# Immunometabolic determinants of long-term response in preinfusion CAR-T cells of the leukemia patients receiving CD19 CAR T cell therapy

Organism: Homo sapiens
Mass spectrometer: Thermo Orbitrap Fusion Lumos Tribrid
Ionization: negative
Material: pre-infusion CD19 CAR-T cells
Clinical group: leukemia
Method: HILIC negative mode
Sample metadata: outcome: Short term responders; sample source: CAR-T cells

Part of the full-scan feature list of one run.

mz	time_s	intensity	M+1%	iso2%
101.0244	118	2.1e5	-	-
138.9408	118	9.8e4	-	-
193.8804	118	3.7e4	-	-
83.0272	118	2.5e4	-	-
116.9342	119	2.8e5	-	-
112.9897	119	1.6e5	-	-
138.9376	119	2.7e4	-	-
93.0094	119	2.8e5	-	-
113.9942	119	8.5e4	-	-
202.1024	119	7.5e4	-	-
88.0150	119	4.8e4	-	-
109.9996	119	2.9e4	-	-
164.0213	120	1.2e5	-	-
202.0502	120	8.2e4	-	-
136.9421	120	7.1e4	-	-
160.9432	120	5.5e4	-	-
164.9513	120	3.8e4	-	-
159.1026	120	3.7e4	-	-
158.8710	120	3.3e4	-	-
123.9021	120	2.4e5	-	-
202.4732	120	8.5e4	-	-
94.0047	120	3.5e4	-	-
248.0801	120	2.5e4	-	-
141.9377	121	8.3e4	-	-
131.0349	121	6.8e4	-	-
238.9126	121	5.1e4	-	-
130.9573	121	3.3e4	-	-
197.9636	121	2.5e4	-	-
265.9468	121	5.5e4	-	-
259.1187	121	2.5e4	-	-
103.9567	122	3.8e4	-	-
158.9458	123	5.7e4	-	-
137.9443	123	3.3e4	-	-
112.9892	123	1.5e5	-	-
112.9879	123	1.1e5	-	-
288.0090	123	9.3e4	-	-
135.9503	123	8.2e4	-	-
135.9507	123	6.0e4	-	-
158.9467	123	5.0e4	-	-
85.0059	123	3.0e4	-	-
147.9465	125	1.1e5	-	-
201.6860	125	1.0e5	-	-
287.9755	125	8.8e4	-	-
265.1478	125	5.3e4	-	-
323.9610	125	4.8e4	-	-
88.0149	125	4.7e4	-	-
161.9357	125	4.5e4	-	-
103.0037	125	4.3e4	-	-
281.2487	125	2.6e4	-	-
202.4754	126	6.7e4	-	-
131.0349	126	6.2e4	-	-
135.9392	126	3.6e4	-	-
268.1304	126	3.0e4	-	-
312.1720	126	2.6e4	-	-
202.0470	127	5.5e4	-	-
146.9084	127	4.4e4	-	-
217.0117	127	4.7e4	-	-
116.0099	128	6.6e4	-	-
88.0149	128	4.8e4	-	-
112.9894	129	1.4e5	-	-
213.1133	129	2.6e4	-	-
275.0358	129	3.5e4	-	-
113.9942	130	7.9e4	-	-
112.9821	130	5.1e4	-	-
135.9397	130	3.3e4	-	-
202.0111	130	2.5e4	-	-
137.0948	131	2.6e4	-	-
202.0994	132	1.2e5	-	-
215.0417	132	2.8e4	-	-
113.9942	132	7.8e4	-	-
131.0348	132	5.4e4	-	-
112.9811	133	5.0e4	-	-
88.0148	134	3.8e4	-	-
201.6864	135	6.5e4	-	-
158.9458	135	4.7e4	-	-
225.1127	136	2.7e4	-	-
89.0244	136	2.8e5	-	-
202.1126	136	3.4e4	-	-
112.9899	137	1.3e5	-	-
85.9996	137	5.4e4	-	-
173.0041	137	4.1e4	-	-
88.0149	137	4.0e4	-	-
236.9532	137	2.4e4	-	-
113.9942	137	8.7e4	-	-
89.8136	138	3.4e4	-	-
243.0065	138	3.1e4	-	-
202.0539	138	8.4e4	-	-
202.0471	138	6.0e4	-	-
168.0667	138	3.6e4	-	-
334.9384	138	2.5e4	-	-
139.0641	138	2.5e4	-	-
202.0612	139	2.1e5	-	-
132.8678	139	3.9e4	-	-
135.9511	140	4.2e4	-	-
197.9938	140	2.8e4	-	-
112.0235	140	2.5e4	-	-
94.9806	140	2.2e5	-	-
112.9896	140	1.4e5	-	-
135.9501	140	6.4e4	-	-
116.9724	140	3.4e4	-	-
288.0130	141	1.0e5	-	-
264.9400	141	5.2e4	-	-
158.9459	141	5.0e4	-	-
85.0064	141	3.6e4	-	-
182.0092	141	2.7e4	-	-
222.1575	141	2.6e4	-	-
157.0619	141	2.5e4	-	-
116.9342	143	2.8e5	-	-
135.9479	143	4.4e4	-	-
202.0571	143	1.2e5	-	-
178.2916	143	4.1e4	-	-
201.6827	144	8.3e4	-	-
202.1025	144	7.7e4	-	-
202.1086	144	4.6e4	-	-
202.8094	144	5.1e4	-	-
156.9985	145	4.0e4	-	-
115.0400	145	2.8e5	-	-
121.0295	145	2.7e5	-	-
202.0612	145	1.9e5	-	-
144.9919	145	2.5e4	-	-
202.4749	146	7.9e4	-	-
201.6869	146	6.0e4	-	-
202.0452	146	6.8e4	-	-
204.0855	147	5.8e4	-	-
243.1599	147	5.5e4	-	-
135.9393	147	3.0e4	-	-
178.2937	147	2.6e4	-	-
139.9381	148	2.3e5	-	-
134.8947	148	2.2e5	-	-
131.0350	148	6.0e4	-	-
112.9894	150	1.4e5	-	-
288.0090	150	9.4e4	-	-
135.9497	150	6.6e4	-	-
158.9465	150	4.9e4	-	-
85.0066	150	3.5e4	-	-
85.0059	150	3.5e4	-	-
268.9423	150	2.5e4	-	-
135.9409	151	2.4e4	-	-
202.0457	151	5.0e4	-	-
202.1157	151	3.9e4	-	-
202.0483	151	3.7e4	-	-
224.0930	152	2.9e4	-	-
116.0254	152	1.7e5	-	-
131.0349	152	5.9e4	-	-
158.9459	153	5.3e4	-	-
243.0063	154	2.8e4	-	-
80.9188	154	3.1e4	-	-
113.9943	155	9.2e4	-	-
177.0751	155	6.1e4	-	-
202.1127	155	3.1e4	-	-
201.6865	156	6.1e4	-	-
89.0244	156	2.6e5	-	-
133.0852	156	9.6e4	-	-
136.1219	157	1.0e5	-	-
163.1328	158	6.8e4	-	-
139.0641	158	2.6e4	-	-
94.9806	158	2.1e5	-	-
112.9894	158	1.7e5	-	-
169.8495	158	8.5e4	-	-
154.0258	158	2.5e4	-	-
112.9901	160	1.5e5	-	-
113.9890	160	2.0e5	-	-
165.8943	160	2.8e4	-	-
202.0612	161	2.1e5	-	-
113.9942	161	9.5e4	-	-
203.9727	161	4.4e4	-	-
119.9761	161	4.0e4	-	-
94.9806	161	2.1e5	-	-
121.0295	162	2.8e5	-	-
180.8420	162	4.6e4	-	-
202.1058	162	7.6e4	-	-
178.8150	162	3.3e4	-	-
201.9866	162	3.3e4	-	-
167.8515	163	6.7e4	-	-
202.0439	164	3.3e4	-	-
158.9459	164	4.8e4	-	-
135.9507	164	4.7e4	-	-
85.0059	164	3.1e4	-	-
202.0581	165	2.0e5	-	-
202.0499	165	5.9e4	-	-
353.0489	165	3.6e4	-	-
87.0087	167	2.6e5	-	-
202.1134	167	3.5e4	-	-
121.0295	168	2.8e5	-	-
123.9021	168	1.6e5	-	-
116.9343	168	2.4e5	-	-
113.9942	168	8.4e4	-	-
94.9806	169	2.1e5	-	-
290.9969	169	3.9e4	-	-
87.0087	169	2.8e5	-	-
202.4754	170	8.8e4	59	-
178.8442	170	5.4e4	-	-
163.8964	170	3.4e4	-	-
112.9822	170	4.8e4	-	-
85.0065	170	3.4e4	-	-
201.9067	170	3.4e4	-	-
180.0339	170	3.0e4	-	-
202.0574	171	1.7e5	-	-
202.0411	171	4.2e4	-	-
85.0060	172	3.9e4	-	-
171.8475	172	2.8e4	-	-
165.0192	173	1.6e5	-	-
236.9530	173	3.2e4	-	-
272.8831	173	2.9e4	-	-
116.9342	175	2.2e5	-	-
112.9891	176	1.5e5	-	-
158.9459	176	4.5e4	-	-
80.9186	176	3.9e4	-	-
113.9942	176	8.7e4	-	-
202.0460	176	6.2e4	-	-
208.9344	176	4.2e4	-	-
141.9144	176	2.7e4	-	-
202.0503	177	7.9e4	-	-
201.6830	177	7.9e4	-	-
143.9124	177	3.0e4	-	-
149.9866	178	2.5e4	-	-
112.9991	178	2.8e5	-	-
202.4727	178	8.8e4	-	-
85.0063	179	3.6e4	-	-
135.9502	180	5.0e4	-	-
178.2921	180	4.1e4	-	-
202.1151	182	3.4e4	-	-
112.9894	183	1.6e5	-	-
113.9942	183	7.9e4	-	-
236.9532	183	2.8e4	-	-
288.0238	183	2.8e4	-	-
158.9454	184	4.8e4	-	-
229.1442	184	4.0e4	-	-
222.0766	184	2.7e4	-	-
326.1876	184	2.4e4	-	-
112.9991	186	2.7e5	-	-
116.9343	186	2.6e5	-	-
287.9790	187	9.5e4	-	-
125.9000	187	5.7e4	-	-
206.1548	187	2.8e4	-	-
235.9536	187	3.9e4	-	-
122.9758	188	2.4e5	-	-
113.9942	188	7.7e4	-	-
202.1087	188	4.7e4	-	-
140.9862	188	3.0e4	-	-
199.1710	188	2.5e4	-	-
202.0520	188	5.0e4	-	-
135.9509	191	3.8e4	-	-
278.9871	191	3.4e4	-	-
167.0712	191	2.4e4	-	-
474.9641	192	6.1e4	-	-
187.1341	192	2.8e4	-	-
202.0612	192	1.7e5	-	-
202.0471	192	5.0e4	-	-
80.9186	192	2.7e4	-	-
116.9343	194	1.9e5	-	-
199.0622	194	2.5e4	-	-
202.0963	195	1.7e5	-	-
112.9991	195	2.6e5	-	-
112.9891	196	1.2e5	-	-
288.0090	196	9.1e4	-	-
202.1163	196	3.9e4	-	-
93.0094	197	2.6e5	-	-
116.9343	197	2.1e5	-	-
217.1079	197	3.1e4	-	-
80.9189	197	2.4e4	-	-
202.0994	198	1.3e5	-	-
196.0253	198	5.7e4	-	-
248.0800	198	2.8e4	-	-
293.0028	198	3.5e4	-	-
215.0145	199	1.2e5	-	-
201.6845	199	1.0e5	-	-
138.9408	199	5.0e4	-	-
89.8136	199	3.8e4	-	-
295.0852	199	3.1e4	-	-
213.1131	199	3.0e4	-	-
202.0612	199	2.0e5	-	-
113.9942	199	5.2e4	-	-
186.1135	199	4.6e4	-	-
178.2927	199	4.0e4	-	-
228.1603	200	1.4e5	-	-
223.0278	200	2.8e4	-	-
112.9991	201	2.7e5	-	-
112.9900	201	1.2e5	-	-
135.9497	201	3.6e4	-	-
268.9422	201	2.6e4	-	-
202.1057	204	6.5e4	-	-
113.9942	204	5.5e4	-	-
202.0452	204	4.4e4	-	-
213.0148	204	2.7e4	-	-
225.1128	204	2.6e4	-	-
241.9960	204	2.7e4	-	-
183.0367	204	2.7e4	-	-
111.0200	205	2.6e5	-	-
299.2590	205	2.8e4	-	-
112.9991	206	2.8e5	-	-
138.9405	206	3.7e4	-	-
117.9287	206	2.6e5	-	-
276.9315	207	4.6e4	-	-
215.1289	207	3.5e4	-	-
229.1076	207	2.7e4	-	-
317.1604	207	3.1e4	-	-
202.1267	207	2.6e4	-	-
312.1720	208	2.5e4	-	-
125.8999	208	3.9e4	-	-
300.9680	208	3.3e4	-	-
85.0066	209	3.7e4	-	-
277.1840	209	3.6e4	-	-
201.6818	210	6.2e4	-	-
229.9692	210	2.7e4	-	-
333.0027	210	4.3e4	-	-
93.0094	211	2.7e5	-	-
102.0098	211	8.6e4	-	-
339.9273	211	5.4e4	-	-
202.0376	211	5.3e4	-	-
215.0512	211	4.3e4	-	-
202.1159	211	3.4e4	-	-
249.0209	211	3.2e4	-	-
351.1115	211	2.9e4	-	-
221.1545	212	1.7e5	-	-
246.0462	212	3.5e4	-	-
291.1997	212	3.0e4	-	-
72.0091	212	2.5e4	-	-
93.0346	214	2.6e4	-	-
195.1388	214	2.6e4	-	-
336.8986	214	4.1e4	-	-
202.4720	215	3.7e4	-	-
79.9573	215	2.9e4	-	-
238.9123	215	2.6e4	-	-
117.9287	216	2.1e5	-	-
227.1285	216	3.6e4	-	-
136.0073	216	3.3e4	-	-
111.0200	216	2.6e5	-	-
258.9207	216	4.1e4	-	-
138.9408	216	3.7e4	-	-
222.1576	216	2.6e4	-	-
85.0064	217	3.6e4	-	-
92.0586	217	1.7e5	-	-
97.0658	217	5.7e4	-	-
171.0775	217	5.1e4	-	-
305.9868	217	3.0e4	-	-
299.1498	217	3.0e4	-	-
165.0467	218	8.6e4	-	-
163.0183	218	5.1e4	-	-
138.9875	218	8.5e4	-	-
202.4752	218	7.2e4	-	-
220.1468	219	5.0e4	-	-
202.0607	221	2.5e5	-	-
202.1023	221	8.4e4	-	-
163.0400	221	3.5e4	-	-
257.9387	221	2.6e4	-	-
85.0063	222	3.2e4	-	-
186.0774	222	3.7e4	-	-
251.1482	222	3.7e4	-	-
202.1175	222	3.7e4	-	-
180.0300	222	3.6e4	-	-
352.2130	222	2.8e4	-	-
267.0904	223	1.1e5	-	-
198.9547	223	8.7e4	-	-
271.2277	223	4.4e4	-	-
326.1875	223	2.7e4	-	-
315.1448	223	2.5e4	-	-
357.9380	223	3.1e4	-	-
117.9287	224	1.9e5	-	-
163.0252	224	2.7e4	-	-
279.3759	224	2.4e4	-	-
157.0506	224	9.1e4	-	-
202.1092	224	6.1e4	-	-
243.1793	224	4.5e4	-	-
268.1302	224	3.5e4	-	-
163.0593	224	3.1e4	-	-
250.1447	225	2.1e5	-	-
265.0747	225	1.5e5	-	-
235.1211	225	4.5e4	-	-
227.0923	225	3.5e4	-	-
180.0419	225	2.8e4	-	-
194.9890	225	2.6e4	-	-
129.0557	226	2.8e5	-	-
121.0299	226	2.5e5	-	-
112.9884	226	1.0e5	-	-
243.1236	227	3.1e4	-	-
88.0149	227	3.0e4	-	-
137.9912	227	2.7e4	-	-
202.0574	228	1.6e5	-	-
178.2926	228	3.7e4	-	-
85.0064	229	3.8e4	-	-
202.1133	229	3.1e4	-	-
202.0461	230	5.7e4	-	-
169.0507	230	2.5e4	-	-
202.0612	231	2.2e5	-	-
105.0173	231	2.8e4	-	-
201.3519	231	6.0e4	-	-
202.8096	231	5.4e4	-	-
310.1408	231	4.1e4	-	-
249.9774	231	3.5e4	-	-
292.9918	231	2.5e4	-	-
113.9942	232	4.2e4	-	-
257.1393	232	3.1e4	-	-
285.2070	232	2.7e4	-	-
202.0367	232	4.9e4	-	-
202.1166	232	2.4e4	-	-
112.9991	233	2.8e5	-	-
94.9806	233	2.7e5	-	-
175.9811	233	3.4e4	-	-
85.0062	233	3.6e4	-	-
